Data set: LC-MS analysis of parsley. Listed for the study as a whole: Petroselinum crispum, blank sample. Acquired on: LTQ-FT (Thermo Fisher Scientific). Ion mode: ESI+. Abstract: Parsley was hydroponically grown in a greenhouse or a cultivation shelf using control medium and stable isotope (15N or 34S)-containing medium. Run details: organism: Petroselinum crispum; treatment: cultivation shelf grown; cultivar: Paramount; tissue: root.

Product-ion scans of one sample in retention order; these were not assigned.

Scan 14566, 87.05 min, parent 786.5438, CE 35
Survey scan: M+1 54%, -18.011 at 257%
[542.7420,11]
[630.6110,11]
[640.5600,17]
[641.6514,17]
[644.5040,11]
[645.7303,14]
[658.5663,37]
[659.6824,44]
[660.6998,11]
[661.6801,13]
[688.6186,12]
[713.4642,12]
[730.6925,34]
[731.5948,44]
[740.8449,15]
[741.7072,14]
[745.2482,17]
[751.8458,14]
[758.6690,32]
[759.6797,18]
[768.7256,100]
[769.7391,91]

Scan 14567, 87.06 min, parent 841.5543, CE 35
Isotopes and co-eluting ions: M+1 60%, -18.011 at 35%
[615.5895,10]
[643.6956,11]
[671.6552,11]
[685.6884,14]
[687.6398,17]
[695.5674,10]
[697.5737,11]
[699.5891,20]
[713.5214,54]
[715.6038,19]
[727.6036,11]
[742.7490,10]
[743.6816,13]
[756.6073,10]
[784.5995,14]
[785.6779,47]
[795.6745,14]
[799.7845,10]
[813.0531,12]
[813.7949,45]
[823.0537,11]
[823.7124,100]

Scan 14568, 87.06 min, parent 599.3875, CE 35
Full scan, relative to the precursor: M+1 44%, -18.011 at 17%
[431.4563,17]
[445.4271,16]
[455.3994,15]
[457.3807,26]
[458.4158,15]
[459.3960,20]
[460.5000,15]
[471.4105,35]
[472.4146,28]
[473.3982,35]
[483.4406,15]
[487.4193,20]
[500.4325,27]
[501.4677,40]
[502.5918,15]
[515.4695,19]
[543.5260,40]
[544.6496,22]
[571.5463,73]
[572.5600,33]
[581.5168,100]
[582.5071,48]

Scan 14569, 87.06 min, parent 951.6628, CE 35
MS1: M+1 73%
[683.6614,16]
[725.6091,16]
[767.6042,18]
[769.7933,14]
[795.7317,15]
[796.7015,14]
[797.7475,21]
[798.6831,15]
[809.6741,20]
[810.8110,14]
[823.6310,86]
[824.7159,43]
[825.6893,40]
[839.7507,21]
[853.7039,24]
[867.7730,14]
[895.6856,100]
[896.7879,37]
[923.8434,61]
[924.9243,35]
[933.7751,97]
[934.8378,30]

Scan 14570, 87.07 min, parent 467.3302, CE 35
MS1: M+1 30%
[229.1258,18]
[243.1396,33]
[255.2561,27]
[257.1555,30]
[269.2388,18]
[271.2645,30]
[283.1180,21]
[285.2076,18]
[325.2603,33]
[339.2858,35]
[341.3311,52]
[353.2480,20]
[355.3254,46]
[368.3795,54]
[369.2848,100]
[381.3167,20]
[382.3247,41]
[383.2933,75]
[397.3497,25]
[425.4441,20]
[439.4345,68]
[449.3789,68]

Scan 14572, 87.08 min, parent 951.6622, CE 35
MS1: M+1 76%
[725.6090,20]
[753.7299,17]
[767.6221,19]
[795.7004,16]
[797.6451,29]
[807.8758,18]
[823.6519,96]
[824.7296,52]
[825.7634,45]
[826.7050,16]
[838.7645,16]
[839.7376,18]
[852.4687,18]
[853.8209,33]
[867.6923,17]
[895.1462,20]
[895.8142,100]
[896.7319,34]
[923.8115,70]
[924.8168,42]
[933.7808,98]
[934.8657,51]

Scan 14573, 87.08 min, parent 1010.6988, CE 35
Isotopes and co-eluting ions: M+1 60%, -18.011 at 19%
[684.2717,8]
[811.6899,8]
[826.7709,12]
[841.0658,9]
[842.9130,8]
[854.9010,14]
[856.1320,8]
[856.7677,13]
[864.7421,9]
[868.7645,12]
[882.7145,100]
[883.8824,13]
[884.7623,20]
[910.7739,9]
[912.9319,8]
[926.5916,8]
[954.8569,53]
[964.8374,14]
[966.3040,7]
[980.8961,8]
[982.9360,43]
[992.7546,91]

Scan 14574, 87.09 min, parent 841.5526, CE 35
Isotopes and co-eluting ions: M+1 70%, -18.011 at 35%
[559.3799,9]
[657.6212,10]
[671.6673,11]
[685.6080,15]
[686.5922,10]
[687.6048,11]
[699.5495,13]
[701.5727,12]
[713.5012,57]
[714.6082,25]
[715.6365,25]
[716.6014,10]
[743.5989,13]
[757.6213,11]
[785.6486,51]
[786.6664,26]
[795.6578,14]
[796.7405,10]
[813.7047,45]
[814.7900,28]
[823.6380,100]
[824.7740,34]

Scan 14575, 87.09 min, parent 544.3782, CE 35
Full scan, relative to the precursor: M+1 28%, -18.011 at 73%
[362.3095,7]
[402.4851,8]
[416.3591,31]
[417.4258,14]
[418.3654,13]
[419.3346,10]
[430.4095,8]
[434.5016,11]
[445.3597,16]
[446.4053,14]
[447.4060,8]
[460.4080,8]
[485.4498,7]
[488.4130,7]
[498.4786,25]
[499.5941,13]
[502.5643,7]
[508.4579,11]
[516.4951,24]
[517.4632,14]
[526.4526,100]
[527.4644,41]

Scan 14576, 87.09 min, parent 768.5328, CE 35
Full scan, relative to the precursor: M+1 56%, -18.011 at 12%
[585.4869,17]
[615.5375,14]
[616.5540,14]
[626.6813,14]
[627.5466,18]
[640.5660,20]
[641.6091,96]
[642.6291,54]
[643.5466,29]
[644.5551,14]
[670.5510,25]
[671.5005,21]
[713.6639,81]
[714.6406,20]
[720.1493,17]
[721.0926,14]
[728.5913,14]
[739.6631,17]
[741.6895,63]
[742.6888,30]
[751.6431,100]
[752.6776,47]

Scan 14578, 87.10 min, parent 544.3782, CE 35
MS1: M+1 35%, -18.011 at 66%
[390.3780,7]
[398.4570,7]
[415.7882,8]
[416.4144,27]
[417.3713,21]
[418.3790,12]
[419.4256,7]
[431.4079,8]
[434.4612,11]
[445.4608,14]
[446.3420,17]
[447.5076,8]
[460.3756,9]
[488.5137,13]
[498.5356,28]
[499.5390,15]
[503.4342,9]
[508.2540,10]
[516.5691,25]
[517.4665,11]
[526.4998,100]
[527.4978,59]

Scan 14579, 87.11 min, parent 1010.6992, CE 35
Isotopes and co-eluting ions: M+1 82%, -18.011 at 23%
[770.1578,8]
[782.7399,10]
[856.0142,9]
[856.8101,12]
[864.8702,11]
[868.7733,10]
[870.7999,7]
[882.7124,81]
[883.6718,8]
[884.8949,11]
[898.7039,7]
[911.1532,7]
[911.8773,9]
[936.6876,9]
[951.6909,10]
[954.6704,80]
[964.8630,9]
[968.8916,8]
[969.7791,10]
[982.1350,7]
[982.8975,35]
[992.7693,100]

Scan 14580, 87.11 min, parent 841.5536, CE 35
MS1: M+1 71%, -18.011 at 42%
[587.4001,10]
[615.6163,13]
[671.5552,11]
[685.5260,15]
[687.5289,14]
[696.6215,10]
[697.5643,11]
[699.6316,15]
[713.6122,52]
[714.6179,37]
[715.6793,25]
[729.5969,11]
[742.6953,20]
[743.5800,16]
[785.6718,50]
[786.7620,25]
[795.6857,17]
[812.9396,11]
[813.7291,52]
[814.7282,29]
[823.6798,100]
[824.7269,52]

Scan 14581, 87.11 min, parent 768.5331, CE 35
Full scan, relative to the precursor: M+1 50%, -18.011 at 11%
[585.6075,15]
[627.5638,19]
[640.5836,17]
[641.5491,100]
[642.5442,39]
[643.5457,28]
[657.5513,17]
[670.6660,26]
[671.5752,20]
[710.8293,17]
[713.6780,69]
[714.8747,28]
[720.0175,30]
[721.1714,20]
[723.6829,24]
[727.7632,21]
[728.7112,19]
[740.9940,23]
[741.7769,61]
[742.7744,31]
[751.6398,95]
[752.6996,59]

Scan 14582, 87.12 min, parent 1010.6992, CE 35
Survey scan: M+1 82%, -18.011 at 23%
[828.7565,10]
[854.6771,13]
[856.6753,18]
[864.6904,11]
[882.7009,100]
[883.7979,39]
[884.7025,10]
[885.8872,10]
[898.8474,11]
[911.7712,10]
[912.8497,10]
[936.7742,10]
[951.5182,13]
[952.6835,10]
[954.8411,81]
[955.8180,36]
[968.9811,12]
[969.8096,13]
[982.8978,43]
[983.9080,24]
[992.8386,95]
[993.8059,47]

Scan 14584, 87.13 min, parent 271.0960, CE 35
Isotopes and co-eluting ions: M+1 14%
[203.0129,100]

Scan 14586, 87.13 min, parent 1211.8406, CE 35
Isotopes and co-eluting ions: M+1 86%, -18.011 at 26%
[913.8995,12]
[1028.0562,12]
[1067.8269,16]
[1069.9901,16]
[1083.8248,94]
[1085.7546,15]
[1099.9683,14]
[1112.8763,17]
[1128.1427,33]
[1129.1414,40]
[1130.0555,27]
[1137.9370,20]
[1152.1533,31]
[1153.2383,33]
[1154.3464,17]
[1155.8503,83]
[1165.6469,23]
[1176.1074,42]
[1177.3287,12]
[1181.9314,19]
[1183.7430,55]
[1193.8845,100]

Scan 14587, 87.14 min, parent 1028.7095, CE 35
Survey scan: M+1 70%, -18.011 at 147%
[670.5786,6]
[746.8627,6]
[844.6174,7]
[856.7875,8]
[860.8241,6]
[874.7405,9]
[882.7328,14]
[898.8182,8]
[900.7108,61]
[902.7699,8]
[916.0736,8]
[930.5809,6]
[960.2211,7]
[969.6691,8]
[972.8105,42]
[982.8242,8]
[984.3381,8]
[985.4341,6]
[993.0552,6]
[999.9111,6]
[1000.8638,20]
[1010.8339,100]

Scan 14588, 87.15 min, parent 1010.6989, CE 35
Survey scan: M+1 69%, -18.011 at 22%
[826.3351,10]
[854.7416,10]
[856.1686,15]
[856.8639,12]
[864.8174,15]
[865.8698,9]
[868.7728,11]
[882.2458,21]
[882.8473,76]
[883.7559,38]
[884.7803,17]
[951.8145,13]
[954.2354,15]
[954.8424,65]
[955.8107,35]
[964.8243,12]
[968.8826,14]
[969.8113,12]
[982.8971,31]
[983.8784,27]
[992.8450,100]
[993.8276,42]

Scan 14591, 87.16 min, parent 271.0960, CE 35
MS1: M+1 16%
[203.0172,100]

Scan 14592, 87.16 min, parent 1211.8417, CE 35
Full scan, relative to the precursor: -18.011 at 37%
[955.7148,12]
[985.7405,15]
[1027.9640,19]
[1057.8699,13]
[1065.9391,12]
[1083.7202,69]
[1085.8835,20]
[1128.1355,17]
[1129.1886,24]
[1130.2469,15]
[1138.0304,19]
[1151.9833,19]
[1153.1603,15]
[1155.4065,13]
[1156.0563,65]
[1165.8009,29]
[1169.8621,14]
[1176.1316,29]
[1177.3103,14]
[1183.4666,15]
[1184.1677,41]
[1193.9371,100]

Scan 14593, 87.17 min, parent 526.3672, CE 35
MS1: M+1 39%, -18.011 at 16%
[372.3416,36]
[373.4452,22]
[384.3926,25]
[385.3210,23]
[398.2769,97]
[399.3424,57]
[400.3607,36]
[401.3372,22]
[412.4109,27]
[413.3610,23]
[427.3896,26]
[428.3737,43]
[442.4947,25]
[468.4662,22]
[470.4424,60]
[471.4824,100]
[484.5258,22]
[485.4758,23]
[498.4517,70]
[499.4852,44]
[508.4772,98]
[509.4514,83]

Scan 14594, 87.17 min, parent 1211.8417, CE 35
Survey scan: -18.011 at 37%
[931.5653,13]
[1055.6733,21]
[1057.8372,21]
[1065.8842,23]
[1067.0514,18]
[1069.9966,14]
[1082.1821,14]
[1083.8413,58]
[1084.8867,49]
[1085.9414,20]
[1099.7905,13]
[1128.1013,21]
[1129.0913,12]
[1137.9207,20]
[1155.9586,100]
[1157.0901,39]
[1166.0487,19]
[1176.0089,16]
[1183.9867,50]
[1185.1152,29]
[1193.9924,97]
[1195.0166,75]

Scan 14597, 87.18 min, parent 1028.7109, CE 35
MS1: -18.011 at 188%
[784.9460,11]
[830.7103,8]
[854.7842,11]
[856.9543,9]
[872.7793,8]
[874.7554,16]
[882.7136,22]
[884.6050,14]
[899.9109,10]
[900.7018,55]
[901.6422,12]
[929.6508,11]
[936.8687,7]
[954.7688,15]
[956.9128,10]
[969.7728,8]
[972.8394,58]
[982.8589,11]
[992.8232,20]
[1000.8591,23]
[1010.2067,39]
[1010.8394,100]

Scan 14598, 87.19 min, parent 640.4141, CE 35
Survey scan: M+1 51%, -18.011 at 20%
[484.3917,14]
[486.3778,21]
[498.5162,16]
[500.4372,14]
[512.4871,75]
[513.4839,19]
[514.5551,28]
[526.3906,30]
[528.4821,16]
[540.4794,16]
[541.4838,32]
[542.5063,19]
[555.4595,18]
[556.4844,22]
[581.1473,18]
[584.5415,47]
[594.5977,14]
[598.4847,21]
[599.5860,25]
[610.6865,17]
[612.5869,86]
[622.5447,100]

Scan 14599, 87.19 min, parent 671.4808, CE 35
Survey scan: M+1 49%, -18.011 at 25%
[517.5224,30]
[527.5781,21]
[529.5383,36]
[530.4755,20]
[543.4683,44]
[544.5148,33]
[545.5085,48]
[546.5711,17]
[559.5491,24]
[560.5367,23]
[572.5222,33]
[573.6016,65]
[574.5051,32]
[587.6086,28]
[588.6870,17]
[615.5740,31]
[616.6594,22]
[625.5502,20]
[643.6321,61]
[644.6740,33]
[653.5646,100]
[654.5997,52]

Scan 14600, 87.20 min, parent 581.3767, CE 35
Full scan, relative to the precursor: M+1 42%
[355.2585,24]
[357.3230,21]
[383.2858,24]
[427.4691,23]
[439.4423,32]
[441.4758,28]
[453.4416,46]
[454.4151,39]
[455.4494,63]
[467.4109,28]
[468.3887,24]
[469.4143,58]
[481.4738,29]
[482.4133,91]
[483.3890,91]
[496.4133,42]
[497.4328,52]
[525.5944,33]
[539.4968,23]
[552.6981,31]
[553.5255,100]
[563.4668,85]

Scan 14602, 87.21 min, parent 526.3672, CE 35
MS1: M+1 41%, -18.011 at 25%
[372.3627,26]
[373.3239,15]
[384.3822,25]
[385.3975,19]
[398.3901,67]
[399.3608,47]
[400.4366,30]
[401.3904,16]
[412.4165,33]
[414.3359,15]
[427.3555,24]
[428.3876,32]
[429.3743,16]
[442.3470,20]
[470.4595,68]
[471.4686,52]
[484.5206,22]
[485.4540,17]
[498.5583,51]
[499.5063,31]
[508.5074,100]
[509.4787,66]

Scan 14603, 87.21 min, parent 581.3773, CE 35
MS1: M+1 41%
[355.2687,23]
[357.3011,19]
[369.2466,19]
[383.3090,23]
[397.2732,20]
[439.3881,25]
[441.3525,28]
[453.3958,47]
[454.3997,36]
[455.3928,64]
[467.4038,30]
[468.3951,35]
[469.3755,44]
[482.4213,99]
[483.4595,85]
[496.3868,41]
[497.4152,55]
[525.4631,26]
[539.4692,21]
[552.5173,20]
[553.4874,100]
[563.4722,88]

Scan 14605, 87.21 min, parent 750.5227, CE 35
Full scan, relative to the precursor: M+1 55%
[496.4903,18]
[524.5647,16]
[594.6154,25]
[596.6381,25]
[608.5043,27]
[622.4333,90]
[623.5605,27]
[624.5966,44]
[636.4529,27]
[637.6049,17]
[638.5593,20]
[651.5457,30]
[652.6092,45]
[664.4540,17]
[694.5803,66]
[706.5793,20]
[707.8455,21]
[708.8123,18]
[720.1752,29]
[721.2110,29]
[722.6931,100]
[732.7621,62]

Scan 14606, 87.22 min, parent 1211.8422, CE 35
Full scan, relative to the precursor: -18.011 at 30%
[1055.9435,14]
[1065.8684,20]
[1066.8965,13]
[1067.8274,14]
[1083.1824,19]
[1083.8801,62]
[1084.9666,36]
[1085.8887,22]
[1086.9126,13]
[1128.2561,22]
[1129.3427,17]
[1138.3270,15]
[1151.9463,12]
[1154.3322,12]
[1155.9686,100]
[1156.9512,49]
[1165.9977,15]
[1177.0192,15]
[1184.0566,27]
[1184.9332,22]
[1193.9523,97]
[1195.0464,73]

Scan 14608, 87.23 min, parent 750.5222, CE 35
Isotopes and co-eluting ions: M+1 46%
[524.4181,17]
[538.5206,17]
[552.5367,17]
[594.2903,18]
[596.6027,22]
[608.6379,31]
[622.5434,66]
[623.6016,38]
[624.5475,40]
[636.6634,17]
[650.7750,18]
[651.6171,28]
[652.4544,24]
[664.5754,19]
[665.6630,26]
[666.6574,24]
[694.7642,51]
[709.6302,16]
[720.2994,27]
[721.4123,17]
[722.8013,100]
[732.6127,47]

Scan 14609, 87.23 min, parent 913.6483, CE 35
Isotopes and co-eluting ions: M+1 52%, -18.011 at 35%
[659.5079,14]
[715.6281,13]
[745.8050,12]
[759.6662,23]
[769.6848,23]
[773.6906,22]
[784.8937,12]
[785.7990,43]
[786.6901,24]
[787.5883,16]
[801.6837,26]
[814.7290,31]
[815.6419,23]
[856.0038,12]
[856.8361,14]
[857.8080,23]
[877.8615,14]
[884.0671,14]
[884.8824,22]
[885.8153,36]
[894.7736,18]
[895.7591,100]

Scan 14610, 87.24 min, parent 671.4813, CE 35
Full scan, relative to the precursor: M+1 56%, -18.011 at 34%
[431.3541,17]
[473.4326,21]
[503.5302,20]
[515.4969,18]
[527.5812,27]
[529.4429,34]
[541.5267,17]
[543.5893,50]
[544.5305,32]
[545.5766,55]
[546.5269,28]
[555.5349,16]
[559.5294,35]
[572.4958,48]
[573.4765,94]
[574.5464,34]
[587.5365,56]
[615.5867,38]
[643.6191,74]
[644.6215,43]
[653.5602,100]
[654.6693,47]

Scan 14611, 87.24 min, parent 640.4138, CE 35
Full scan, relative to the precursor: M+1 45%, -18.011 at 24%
[470.3753,12]
[498.4086,18]
[512.4398,65]
[513.5610,18]
[514.4357,22]
[526.4867,18]
[527.6193,13]
[528.5377,12]
[540.5322,29]
[541.4587,24]
[542.5043,25]
[555.5405,16]
[581.4828,18]
[584.5417,35]
[594.5900,12]
[596.4866,14]
[598.5826,25]
[599.5701,16]
[612.0059,24]
[612.7063,53]
[622.5463,100]
[625.5320,19]

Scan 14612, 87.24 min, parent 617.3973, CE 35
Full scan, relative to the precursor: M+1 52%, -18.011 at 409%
[473.4419,15]
[489.3968,38]
[490.5321,27]
[491.4944,19]
[504.4859,18]
[505.4970,18]
[517.3584,24]
[518.4700,53]
[519.5830,23]
[531.2255,23]
[532.3615,38]
[533.5274,33]
[560.5491,17]
[561.5126,17]
[571.6505,16]
[573.4347,25]
[576.1921,31]
[577.1252,22]
[588.5427,25]
[589.4370,47]
[598.5307,42]
[599.5147,100]

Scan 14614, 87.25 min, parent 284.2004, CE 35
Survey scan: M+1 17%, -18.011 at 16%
[130.0200,25]
[155.9891,35]
[157.0287,100]
[158.0982,10]
[168.0933,7]
[172.0226,7]
[186.1172,9]
[199.1032,6]
[200.1479,11]
[242.1822,7]
[254.1584,7]
[256.2078,41]
[266.2609,7]

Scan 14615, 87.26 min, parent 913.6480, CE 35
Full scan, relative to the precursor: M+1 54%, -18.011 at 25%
[729.5547,23]
[743.6086,25]
[759.7170,23]
[771.5386,45]
[774.5840,24]
[785.6713,82]
[786.9932,32]
[787.8731,38]
[801.5758,27]
[813.8302,33]
[814.8559,29]
[815.6588,45]
[829.6028,24]
[856.9239,23]
[864.2853,21]
[865.2826,23]
[867.9467,27]
[870.2385,25]
[884.8222,27]
[885.7473,69]
[895.1603,41]
[895.8154,100]

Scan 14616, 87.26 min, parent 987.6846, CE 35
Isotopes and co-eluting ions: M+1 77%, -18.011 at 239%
[533.3848,5]
[804.8700,5]
[806.8140,5]
[816.6749,8]
[824.7834,7]
[834.6934,6]
[842.0311,6]
[842.7457,18]
[844.7576,8]
[859.9901,10]
[860.7142,32]
[861.7496,5]
[914.7483,16]
[924.8463,7]
[931.9410,7]
[932.7786,20]
[933.7849,5]
[942.8302,11]
[952.8315,23]
[960.9343,10]
[970.7513,100]
[971.8135,21]

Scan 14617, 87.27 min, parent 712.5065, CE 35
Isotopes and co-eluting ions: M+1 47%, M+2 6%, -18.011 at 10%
[514.4911,31]
[556.5195,32]
[582.4920,36]
[583.5464,37]
[584.5674,94]
[585.6226,40]
[586.5217,46]
[598.5666,35]
[599.4954,38]
[600.4394,26]
[612.7105,42]
[613.6161,51]
[614.5910,29]
[655.6545,45]
[669.3836,36]
[672.2397,30]
[673.2068,29]
[683.6406,83]
[684.6989,62]
[693.6950,67]
[694.7710,100]
[696.1337,28]

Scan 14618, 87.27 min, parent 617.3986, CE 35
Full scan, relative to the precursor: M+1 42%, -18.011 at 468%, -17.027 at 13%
[459.3578,12]
[471.3434,13]
[475.4998,13]
[489.5212,28]
[490.4315,13]
[491.4033,20]
[504.3699,17]
[517.6004,27]
[518.4221,36]
[519.4550,21]
[531.8245,18]
[532.5200,17]
[560.5912,16]
[561.5666,20]
[571.5331,22]
[575.9810,31]
[577.0733,20]
[581.8067,16]
[588.6273,30]
[589.6075,36]
[598.6249,44]
[599.5408,100]

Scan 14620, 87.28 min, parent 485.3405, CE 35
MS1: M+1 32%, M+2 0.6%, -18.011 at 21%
[217.1364,12]
[231.0863,15]
[243.2131,13]
[245.2312,11]
[257.2118,12]
[259.2102,14]
[271.2168,11]
[329.3081,13]
[331.2726,17]
[343.2289,38]
[345.3351,13]
[355.4009,11]
[357.2000,30]
[359.3478,38]
[369.3774,20]
[373.3590,15]
[386.3210,20]
[387.3888,35]
[401.4042,19]
[429.3636,21]
[457.5239,49]
[467.5446,100]

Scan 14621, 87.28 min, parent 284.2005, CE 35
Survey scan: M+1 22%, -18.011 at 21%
[130.0392,25]
[156.0287,37]
[157.0431,100]
[158.0564,9]
[168.0730,7]
[170.1301,4]
[172.1204,4]
[184.0564,4]
[186.1059,9]
[198.0479,4]
[199.1363,8]
[200.1308,13]
[242.1434,6]
[254.2158,7]
[256.2150,49]
[266.1411,7]

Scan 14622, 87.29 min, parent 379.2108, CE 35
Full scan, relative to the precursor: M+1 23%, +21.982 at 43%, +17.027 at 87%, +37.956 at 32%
[157.0858,26]
[170.9625,21]
[185.1058,20]
[199.1132,18]
[241.2684,59]
[259.2004,100]
[277.2814,40]
[280.0353,19]
[281.2406,36]
[282.1599,17]
[293.3013,20]
[294.1606,38]
[295.2012,39]
[301.1589,19]
[309.2819,21]
[351.1835,46]
[352.1834,23]
[353.2994,42]
[360.1543,67]
[361.2482,26]
[364.2661,31]
[365.2909,18]

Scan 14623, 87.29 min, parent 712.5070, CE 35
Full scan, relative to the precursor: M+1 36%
[485.7172,30]
[528.5259,27]
[542.4914,25]
[568.4600,35]
[570.5406,37]
[583.4753,35]
[584.4751,65]
[585.5450,37]
[586.5758,44]
[612.8224,33]
[613.6082,50]
[614.6015,35]
[627.5516,26]
[641.6735,26]
[656.7564,34]
[666.4688,25]
[671.9448,44]
[673.1911,32]
[683.6622,39]
[684.7595,95]
[693.5738,25]
[694.5937,100]

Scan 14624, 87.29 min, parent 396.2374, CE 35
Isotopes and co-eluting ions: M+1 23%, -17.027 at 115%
[187.0509,5]
[259.2402,6]
[319.0193,5]
[379.0556,100]

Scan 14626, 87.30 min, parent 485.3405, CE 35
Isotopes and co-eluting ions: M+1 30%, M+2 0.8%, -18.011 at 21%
[229.2254,12]
[231.1714,19]
[243.2571,15]
[245.1642,13]
[259.2145,14]
[271.1682,12]
[283.1767,12]
[331.2496,13]
[341.2350,19]
[343.3235,43]
[345.2779,21]
[357.2642,37]
[359.3264,43]
[369.3255,16]
[373.3669,19]
[386.3413,16]
[387.3656,34]
[401.4222,15]
[429.4664,29]
[439.5361,14]
[457.4680,52]
[467.4367,100]

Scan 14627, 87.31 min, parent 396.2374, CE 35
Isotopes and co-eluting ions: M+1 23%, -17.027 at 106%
[187.1089,5]
[259.0933,6]
[319.1339,4]
[379.0441,100]

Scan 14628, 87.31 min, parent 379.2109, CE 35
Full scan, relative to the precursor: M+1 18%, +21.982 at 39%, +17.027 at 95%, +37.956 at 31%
[143.1200,11]
[145.0393,13]
[157.0670,13]
[161.0747,13]
[171.1611,12]
[175.1275,15]
[185.1852,15]
[187.0950,12]
[199.1563,19]
[203.1965,10]
[231.1428,19]
[241.0967,50]
[259.2110,100]
[277.2686,39]
[281.1943,11]
[294.2024,14]
[295.2436,15]
[301.2034,12]
[319.1825,13]
[351.2693,15]
[360.1679,14]
[361.2184,11]

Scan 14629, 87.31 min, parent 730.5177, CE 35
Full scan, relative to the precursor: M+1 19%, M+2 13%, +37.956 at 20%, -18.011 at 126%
[572.5416,9]
[573.5135,8]
[575.5252,10]
[583.5522,9]
[585.5800,12]
[587.6373,14]
[599.4778,9]
[600.4611,16]
[601.5268,44]
[602.5600,17]
[603.4915,21]
[616.5860,9]
[617.5234,11]
[629.6022,12]
[630.5939,17]
[631.5729,15]
[673.0615,14]
[673.7181,33]
[683.6164,16]
[701.6469,44]
[711.6396,100]
[712.6570,14]

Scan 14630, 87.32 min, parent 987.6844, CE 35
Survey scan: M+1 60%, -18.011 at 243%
[644.5144,5]
[676.7298,6]
[697.5342,5]
[715.6852,5]
[786.7209,5]
[804.7798,6]
[814.7432,5]
[842.6772,15]
[844.6641,8]
[859.9912,7]
[860.7125,40]
[861.6860,6]
[862.6708,6]
[914.9421,9]
[924.8400,6]
[932.7654,23]
[933.7938,7]
[942.7710,13]
[952.7805,20]
[960.8416,11]
[970.8060,100]
[971.8625,14]

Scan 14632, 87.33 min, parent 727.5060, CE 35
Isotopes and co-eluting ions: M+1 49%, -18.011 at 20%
[469.3978,10]
[471.4677,9]
[501.4186,11]
[543.5124,10]
[555.5825,9]
[557.5157,10]
[559.5067,11]
[571.3773,17]
[573.5195,17]
[581.6462,16]
[583.6029,12]
[585.4462,19]
[599.5031,63]
[601.6007,25]
[628.5884,9]
[629.4788,13]
[643.6337,10]
[653.6702,12]
[671.5814,58]
[681.6335,20]
[699.6288,43]
[709.5860,100]

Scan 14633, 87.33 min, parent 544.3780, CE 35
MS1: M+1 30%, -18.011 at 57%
[398.4286,9]
[400.3857,8]
[402.3574,7]
[415.4746,9]
[416.4039,35]
[417.3982,10]
[418.3845,8]
[431.3986,9]
[434.4740,8]
[444.3749,10]
[445.4097,19]
[446.4064,11]
[458.3806,9]
[459.4586,13]
[488.5396,10]
[498.5329,23]
[508.3963,7]
[514.5487,8]
[515.5784,16]
[516.5715,19]
[525.4025,11]
[526.5122,100]

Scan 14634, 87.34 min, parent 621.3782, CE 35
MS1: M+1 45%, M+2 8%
[409.2771,34]
[479.3010,35]
[494.4196,40]
[507.3945,35]
[509.4052,47]
[521.4042,46]
[522.4070,100]
[523.3123,77]
[535.5818,45]
[536.4667,82]
[537.5297,78]
[576.0727,98]
[577.2437,45]
[579.4639,52]
[580.3251,33]
[593.5759,85]
[594.5476,48]
[600.1019,43]
[603.6884,52]
[605.0455,39]
[605.7483,32]
[607.4381,48]

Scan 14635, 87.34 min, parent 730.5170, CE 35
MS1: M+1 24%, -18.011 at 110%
[545.5457,9]
[573.4612,10]
[574.5983,10]
[575.6456,11]
[584.6275,11]
[585.6613,14]
[587.5872,15]
[600.5100,14]
[601.5327,49]
[602.6888,25]
[603.6055,22]
[630.6098,19]
[631.4872,13]
[645.6724,10]
[672.7652,13]
[673.6394,40]
[683.7310,22]
[693.5863,12]
[700.7774,11]
[701.6944,47]
[711.6328,100]
[712.7244,19]

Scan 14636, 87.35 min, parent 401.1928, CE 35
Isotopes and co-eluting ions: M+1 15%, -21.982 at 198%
[281.2439,6]
[317.2658,5]
[341.2282,100]
[372.1577,4]
[373.3548,6]

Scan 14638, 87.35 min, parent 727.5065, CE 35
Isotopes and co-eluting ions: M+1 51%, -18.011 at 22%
[429.4280,9]
[431.3334,9]
[473.4476,10]
[487.3846,9]
[529.5577,9]
[543.4450,8]
[571.6030,12]
[573.5471,17]
[581.5748,15]
[583.5721,15]
[585.6639,18]
[599.4631,73]
[601.4793,30]
[615.5346,11]
[629.5856,12]
[643.5649,10]
[653.6162,9]
[671.5422,56]
[681.4427,20]
[691.7084,9]
[699.5701,50]
[709.5987,100]

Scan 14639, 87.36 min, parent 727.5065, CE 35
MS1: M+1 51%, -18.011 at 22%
[445.4513,11]
[555.5675,10]
[571.4837,15]
[572.4422,11]
[573.4964,18]
[583.5585,14]
[585.5253,19]
[586.4935,12]
[587.4781,11]
[599.4763,91]
[600.4631,30]
[601.5297,30]
[615.5576,15]
[628.5267,14]
[629.4898,16]
[671.5755,63]
[672.6154,24]
[681.6902,18]
[699.6625,50]
[700.7424,19]
[709.6052,100]
[710.6779,39]

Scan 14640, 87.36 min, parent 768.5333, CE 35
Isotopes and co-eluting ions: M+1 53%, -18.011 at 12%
[570.3350,10]
[584.5377,11]
[598.5760,10]
[612.6112,13]
[614.5242,14]
[622.5655,12]
[626.5784,14]
[640.5218,100]
[641.5440,12]
[642.6001,19]
[668.4609,11]
[669.5067,10]
[670.6116,9]
[694.7397,9]
[709.6678,15]
[712.6072,57]
[722.8401,8]
[726.7428,9]
[727.7235,13]
[738.7210,11]
[740.6780,38]
[750.6630,79]

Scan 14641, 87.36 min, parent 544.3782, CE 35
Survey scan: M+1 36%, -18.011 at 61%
[388.3512,6]
[398.3411,12]
[415.4622,7]
[416.3673,33]
[417.3801,13]
[418.4076,12]
[430.3839,8]
[431.4062,9]
[434.5217,8]
[444.4268,13]
[445.3682,24]
[446.3593,13]
[459.3149,11]
[470.2317,7]
[485.4172,6]
[488.5839,8]
[498.4791,23]
[508.4910,7]
[515.4667,14]
[516.4698,16]
[525.6813,16]
[526.5283,100]
